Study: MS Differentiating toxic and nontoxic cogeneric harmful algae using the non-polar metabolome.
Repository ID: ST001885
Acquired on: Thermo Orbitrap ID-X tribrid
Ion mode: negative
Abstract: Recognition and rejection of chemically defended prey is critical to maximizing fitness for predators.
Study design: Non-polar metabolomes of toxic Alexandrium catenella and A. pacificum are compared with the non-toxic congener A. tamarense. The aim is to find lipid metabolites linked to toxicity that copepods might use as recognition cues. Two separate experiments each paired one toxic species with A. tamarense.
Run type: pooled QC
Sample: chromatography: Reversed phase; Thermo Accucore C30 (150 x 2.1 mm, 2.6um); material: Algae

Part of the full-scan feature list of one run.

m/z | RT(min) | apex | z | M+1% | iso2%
1008.535 | 5.32 | 1.7e5 | - | - | -
1699.093 | 5.32 | 1.3e5 | - | - | -
1725.109 | 5.34 | 5.5e5 | 1 | 135 | 89
1069.666 | 5.34 | 1.9e5 | 1 | 67 | -
801.566 | 5.34 | 1.5e5 | 1 | 53 | -
773.500 | 5.34 | 1.4e5 | - | - | -
884.564 | 5.35 | 4.0e5 | 1 | 56 | -
1517.058 | 5.35 | 1.8e5 | 1 | 126 | 85
1697.087 | 5.35 | 1.3e5 | 1 | 110 | -
705.512 | 5.36 | 3.2e5 | 1 | 42 | -
676.513 | 5.36 | 3.0e5 | 1 | 39 | -
1479.042 | 5.36 | 2.5e5 | 1 | 126 | 55
722.503 | 5.36 | 2.1e5 | 1 | 48 | -
1593.041 | 5.36 | 1.7e5 | - | - | -
1028.496 | 5.36 | 1.3e5 | - | - | -
905.652 | 5.37 | 6.1e5 | 1 | 63 | 19
598.497 | 5.37 | 3.2e5 | 1 | 29 | 20
560.481 | 5.37 | 2.7e5 | 1 | 29 | -
591.572 | 5.37 | 2.7e5 | 1 | 52 | -
621.582 | 5.37 | 2.2e5 | 1 | 61 | -
891.600 | 5.37 | 1.3e5 | - | - | -
900.658 | 5.38 | 6.3e5 | 1 | 69 | -
775.558 | 5.38 | 4.6e5 | 1 | 46 | -
694.563 | 5.38 | 4.2e5 | 1 | 35 | -
605.588 | 5.38 | 2.3e5 | 1 | 42 | -
1878.054 | 5.38 | 2.3e5 | 1 | 174 | 110
719.656 | 5.38 | 2.0e5 | - | - | -
787.552 | 5.38 | 2.0e5 | 1 | 62 | -
993.646 | 5.38 | 1.8e5 | - | - | -
988.709 | 5.38 | 1.3e5 | 1 | 85 | -
1326.012 | 5.39 | 8.5e5 | 1 | 102 | 48
799.483 | 5.39 | 6.4e5 | 1 | 54 | -
800.626 | 5.39 | 5.1e5 | 1 | 51 | -
1354.005 | 5.39 | 5.0e5 | 1 | 89 | 36
1380.005 | 5.39 | 2.4e5 | 1 | 117 | -
694.524 | 5.39 | 1.8e5 | - | - | -
255.233 | 5.39 | 1.5e5 | - | - | -
1060.496 | 5.39 | 1.4e5 | - | - | -
616.507 | 5.39 | 1.4e5 | - | - | -
1353.007 | 5.39 | 1.3e5 | - | - | -
968.540 | 5.40 | 5.6e5 | - | - | -
991.505 | 5.40 | 4.9e5 | 1 | 77 | -
796.503 | 5.40 | 3.1e5 | - | - | -
1121.934 | 5.40 | 2.3e5 | 1 | 83 | -
667.515 | 5.40 | 1.9e5 | 1 | 57 | -
929.493 | 5.40 | 1.6e5 | 1 | 69 | -
507.443 | 5.40 | 1.5e5 | - | - | -
481.427 | 5.41 | 5.6e5 | 1 | 31 | -
159.975 | 5.41 | 2.2e5 | - | - | -
173.436 | 5.41 | 2.1e5 | - | - | -
923.502 | 5.41 | 1.6e5 | 1 | 40 | -
1013.550 | 5.41 | 1.4e5 | - | - | -
827.589 | 5.42 | 7.6e5 | - | - | -
1894.050 | 5.42 | 6.8e5 | 1 | 150 | -
1276.892 | 5.42 | 2.5e5 | 1 | 49 | -
635.598 | 5.42 | 2.1e5 | - | - | -
1014.517 | 5.42 | 1.7e5 | - | - | -
829.596 | 5.42 | 1.7e5 | - | - | -
172.830 | 5.42 | 1.7e5 | - | - | -
947.678 | 5.42 | 1.6e5 | - | - | -
1157.752 | 5.42 | 1.3e5 | - | - | -
1405.954 | 5.42 | 1.3e5 | 1 | 119 | -
691.500 | 5.42 | 1.3e5 | - | - | -
971.665 | 5.42 | 1.3e5 | 1 | 94 | -
959.496 | 5.43 | 4.9e5 | 1 | 70 | 46
925.514 | 5.43 | 1.9e5 | - | - | -
168.836 | 5.43 | 1.8e5 | - | - | -
924.514 | 5.43 | 1.7e5 | - | - | -
897.662 | 5.43 | 1.5e5 | 1 | 82 | -
779.725 | 5.43 | 1.4e5 | 1 | 70 | -
1848.043 | 5.43 | 1.3e5 | 1 | 124 | 79
869.561 | 5.44 | 8.0e5 | 1 | 52 | -
170.833 | 5.44 | 2.9e5 | - | - | -
1083.502 | 5.44 | 2.0e5 | 1 | 96 | -
923.516 | 5.44 | 1.7e5 | - | - | -
691.599 | 5.45 | 7.0e5 | 1 | 43 | 12
791.545 | 5.45 | 6.5e5 | 1 | 49 | 31
828.593 | 5.45 | 4.0e5 | - | - | -
915.552 | 5.45 | 2.4e5 | 1 | 72 | -
1007.866 | 5.45 | 1.9e5 | 1 | 70 | -
1013.514 | 5.45 | 1.9e5 | - | - | -
995.663 | 5.45 | 1.5e5 | - | - | -
1959.407 | 5.45 | 1.4e5 | - | - | -
1609.053 | 5.45 | 1.3e5 | - | - | -
913.534 | 5.45 | 3.9e5 | 1 | 63 | -
1041.582 | 5.45 | 2.7e5 | 1 | 68 | -
1059.494 | 5.45 | 2.3e5 | - | - | -
1305.900 | 5.45 | 1.6e5 | 1 | 77 | 55
1158.755 | 5.45 | 1.3e5 | - | - | -
691.515 | 5.45 | 1.3e5 | - | - | -
1045.681 | 5.45 | 1.3e5 | 1 | 55 | -
1289.905 | 5.46 | 7.2e5 | 1 | 120 | 42
467.284 | 5.46 | 4.9e5 | 1 | 25 | -
1352.029 | 5.46 | 3.5e5 | 1 | 102 | 39
367.358 | 5.46 | 3.3e5 | 1 | 23 | -
718.618 | 5.46 | 3.3e5 | 1 | 29 | -
858.595 | 5.46 | 2.3e5 | 1 | 56 | -
1011.571 | 5.46 | 1.4e5 | 1 | 65 | -
871.567 | 5.46 | 1.4e5 | - | - | -
1378.044 | 5.47 | 4.4e5 | 1 | 82 | 46
1033.881 | 5.47 | 4.0e5 | 1 | 62 | 31
1019.663 | 5.47 | 2.0e5 | - | - | -
1634.067 | 5.47 | 1.9e5 | 1 | 150 | -
1763.098 | 5.47 | 1.6e5 | 1 | 66 | -
313.079 | 5.47 | 1.5e5 | - | - | -
761.605 | 5.47 | 1.5e5 | - | - | -
825.498 | 5.48 | 5.1e5 | 1 | 57 | 27
1273.874 | 5.48 | 3.4e5 | 1 | 106 | 54
239.060 | 5.48 | 2.1e5 | - | - | -
1380.022 | 5.48 | 2.0e5 | 1 | 90 | -
577.520 | 5.48 | 1.5e5 | - | - | -
717.615 | 5.49 | 5.9e5 | - | - | -
633.557 | 5.49 | 4.5e5 | 1 | 44 | 20
707.656 | 5.49 | 1.7e5 | 1 | 51 | -
887.626 | 5.49 | 1.4e5 | - | - | -
1406.038 | 5.50 | 2.4e5 | 1 | 85 | 49
1618.037 | 5.50 | 1.8e5 | 1 | 108 | 70
1239.292 | 5.50 | 1.3e5 | - | - | -
827.539 | 5.51 | 5.9e5 | 1 | 63 | 30
1471.347 | 5.51 | 2.1e5 | 1 | 119 | -
881.575 | 5.52 | 8.5e5 | 1 | 57 | 16
248.961 | 5.52 | 3.5e5 | - | - | -
823.515 | 5.52 | 3.2e5 | 1 | 65 | -
880.578 | 5.52 | 2.5e5 | - | - | -
595.542 | 5.52 | 1.7e5 | - | - | -
1027.566 | 5.52 | 1.6e5 | 1 | 64 | -
291.008 | 5.52 | 1.5e5 | - | - | -
951.545 | 5.53 | 2.8e5 | - | - | -
858.548 | 5.53 | 1.6e5 | - | - | -
341.145 | 5.54 | 1.3e5 | - | - | -
952.548 | 5.56 | 2.7e5 | 1 | 44 | -
694.563 | 5.56 | 2.6e5 | 1 | 47 | -
884.564 | 5.57 | 5.8e5 | 1 | 49 | 21
345.104 | 5.57 | 2.0e5 | - | - | -
1009.555 | 5.58 | 2.6e5 | 1 | 49 | -
719.594 | 5.58 | 2.2e5 | 1 | 39 | -
970.555 | 5.58 | 2.0e5 | - | - | -
799.582 | 5.58 | 1.4e5 | 1 | 59 | -
696.471 | 5.58 | 1.3e5 | - | - | -
697.468 | 5.59 | 7.1e5 | 1 | 38 | -
691.501 | 5.59 | 6.9e5 | 1 | 38 | 9
789.565 | 5.59 | 4.7e5 | 1 | 41 | -
970.545 | 5.59 | 3.7e5 | 1 | 54 | -
1153.942 | 5.60 | 7.6e5 | 1 | 76 | 33
787.594 | 5.60 | 3.8e5 | 1 | 44 | -
585.473 | 5.60 | 2.7e5 | - | - | -
1179.941 | 5.60 | 2.2e5 | 1 | 74 | -
645.495 | 5.60 | 2.1e5 | 1 | 43 | -
1152.946 | 5.60 | 1.9e5 | - | - | -
757.562 | 5.60 | 1.3e5 | 1 | 45 | -
981.524 | 5.61 | 1.7e5 | - | - | -
1018.513 | 5.62 | 3.5e5 | 1 | 61 | 27
745.610 | 5.62 | 2.5e5 | 1 | 55 | -
1088.664 | 5.63 | 2.4e5 | - | - | -
1179.959 | 5.64 | 3.0e5 | 1 | 86 | 41
610.541 | 5.64 | 1.7e5 | - | - | -
1205.957 | 5.64 | 1.3e5 | 1 | 65 | -
1860.379 | 5.65 | 3.8e5 | 1 | 127 | 78
881.652 | 5.65 | 1.5e5 | 1 | 77 | -
293.176 | 5.66 | 3.9e5 | 1 | 24 | -
805.620 | 5.66 | 2.9e5 | 1 | 42 | 15
495.443 | 5.66 | 1.6e5 | - | - | -
998.697 | 5.66 | 1.5e5 | - | - | -
1089.667 | 5.66 | 1.5e5 | 1 | 44 | -
997.693 | 5.66 | 1.3e5 | - | - | -
1204.977 | 5.66 | 1.3e5 | - | - | -
982.527 | 5.66 | 1.3e5 | - | - | -
1353.832 | 5.66 | 1.3e5 | 1 | 72 | -
1006.003 | 5.67 | 7.3e5 | 1 | 77 | 28
611.489 | 5.67 | 5.9e5 | 1 | 41 | -
942.660 | 5.67 | 4.0e5 | 1 | 61 | 25
1205.975 | 5.67 | 3.9e5 | 1 | 89 | 27
1121.695 | 5.67 | 2.8e5 | 1 | 73 | 30
1231.973 | 5.67 | 2.3e5 | 1 | 80 | -
535.474 | 5.67 | 1.9e5 | 1 | 45 | -
1015.976 | 5.67 | 1.4e5 | - | - | -
551.506 | 5.67 | 1.4e5 | - | - | -
516.476 | 5.67 | 1.3e5 | - | - | -
737.536 | 5.68 | 2.2e5 | 1 | 34 | -
759.626 | 5.68 | 2.1e5 | 1 | 57 | -
847.646 | 5.68 | 1.8e5 | 1 | 45 | -
781.543 | 5.68 | 1.8e5 | - | - | -
703.661 | 5.68 | 1.6e5 | - | - | -
708.578 | 5.68 | 1.4e5 | - | - | -
1929.372 | 5.68 | 1.3e5 | - | - | -
830.592 | 5.69 | 7.2e5 | 1 | 53 | 15
745.578 | 5.69 | 2.9e5 | 1 | 70 | -
705.677 | 5.69 | 1.6e5 | - | - | -
691.552 | 5.69 | 1.4e5 | 1 | 48 | -
595.542 | 5.69 | 3.1e5 | 1 | 40 | -
593.487 | 5.69 | 3.0e5 | 1 | 40 | -
691.599 | 5.69 | 2.1e5 | 1 | 49 | -
751.584 | 5.69 | 2.0e5 | 1 | 42 | -
691.661 | 5.69 | 1.3e5 | 1 | 51 | -
239.060 | 5.70 | 8.4e5 | 1 | 9 | 14
1045.666 | 5.70 | 6.6e5 | 1 | 74 | 26
223.029 | 5.70 | 5.4e5 | - | - | -
165.041 | 5.70 | 4.7e5 | - | - | -
314.078 | 5.70 | 2.0e5 | - | - | -
542.491 | 5.70 | 1.6e5 | - | - | -
